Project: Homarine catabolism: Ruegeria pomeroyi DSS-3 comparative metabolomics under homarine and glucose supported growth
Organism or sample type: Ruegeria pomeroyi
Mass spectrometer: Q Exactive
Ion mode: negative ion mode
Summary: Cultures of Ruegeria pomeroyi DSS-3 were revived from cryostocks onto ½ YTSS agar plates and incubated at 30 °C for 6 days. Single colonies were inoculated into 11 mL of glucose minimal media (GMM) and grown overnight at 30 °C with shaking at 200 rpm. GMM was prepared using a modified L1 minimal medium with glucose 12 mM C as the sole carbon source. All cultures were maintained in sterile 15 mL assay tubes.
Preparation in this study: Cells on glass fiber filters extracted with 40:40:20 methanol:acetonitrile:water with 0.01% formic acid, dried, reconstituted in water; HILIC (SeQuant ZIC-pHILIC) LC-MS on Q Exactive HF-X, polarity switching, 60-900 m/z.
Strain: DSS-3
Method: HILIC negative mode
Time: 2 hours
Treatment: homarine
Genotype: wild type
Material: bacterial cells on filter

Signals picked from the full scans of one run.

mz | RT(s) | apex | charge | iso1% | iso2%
81.045 | 1264 | 5.1e5 | - | - | -
90.970 | 1266 | 7.9e5 | - | - | -
74.993 | 1266 | 5.7e5 | - | - | -
112.984 | 1270 | 5.0e5 | - | - | -
91.029 | 1273 | 8.6e5 | - | - | -
120.056 | 1273 | 4.2e5 | - | - | -
66.009 | 1274 | 3.2e5 | - | - | -
132.056 | 1278 | 9.6e5 | - | - | -
136.051 | 1278 | 7.2e5 | - | - | -
80.964 | 1280 | 5.3e5 | - | - | -
74.993 | 1282 | 5.1e5 | - | - | -
80.964 | 1283 | 4.8e5 | - | - | -
132.056 | 1286 | 7.7e5 | - | - | -
112.984 | 1288 | 4.8e5 | - | - | -
81.045 | 1292 | 4.7e5 | - | - | -
74.993 | 1294 | 5.2e5 | - | - | -
80.964 | 1294 | 4.4e5 | - | - | -
91.029 | 1298 | 8.7e5 | - | - | -
105.045 | 1298 | 3.5e5 | - | - | -
83.024 | 1299 | 1.7e6 | - | - | -
132.056 | 1299 | 8.8e5 | - | - | -
82.029 | 1299 | 6.0e5 | - | - | -
122.035 | 1299 | 5.9e5 | 1 | 6 | -
134.035 | 1299 | 4.8e5 | 1 | 5 | -
81.045 | 1299 | 4.5e5 | - | - | -
136.051 | 1307 | 4.9e5 | - | - | -
83.024 | 1308 | 1.4e6 | - | - | -
112.984 | 1311 | 4.6e5 | - | - | -
80.964 | 1311 | 4.5e5 | - | - | -
74.993 | 1317 | 6.1e5 | - | - | -
90.970 | 1319 | 8.3e5 | - | - | -
91.029 | 1321 | 6.1e5 | - | - | -
122.035 | 1321 | 3.8e5 | - | - | -
80.964 | 1322 | 5.0e5 | - | - | -
65.997 | 1325 | 3.4e5 | - | - | -
91.029 | 1326 | 8.1e5 | - | - | -
136.051 | 1326 | 5.3e5 | 1 | 7 | -
81.045 | 1326 | 5.1e5 | - | - | -
122.035 | 1326 | 4.2e5 | - | - | -
66.009 | 1326 | 3.6e5 | - | - | -
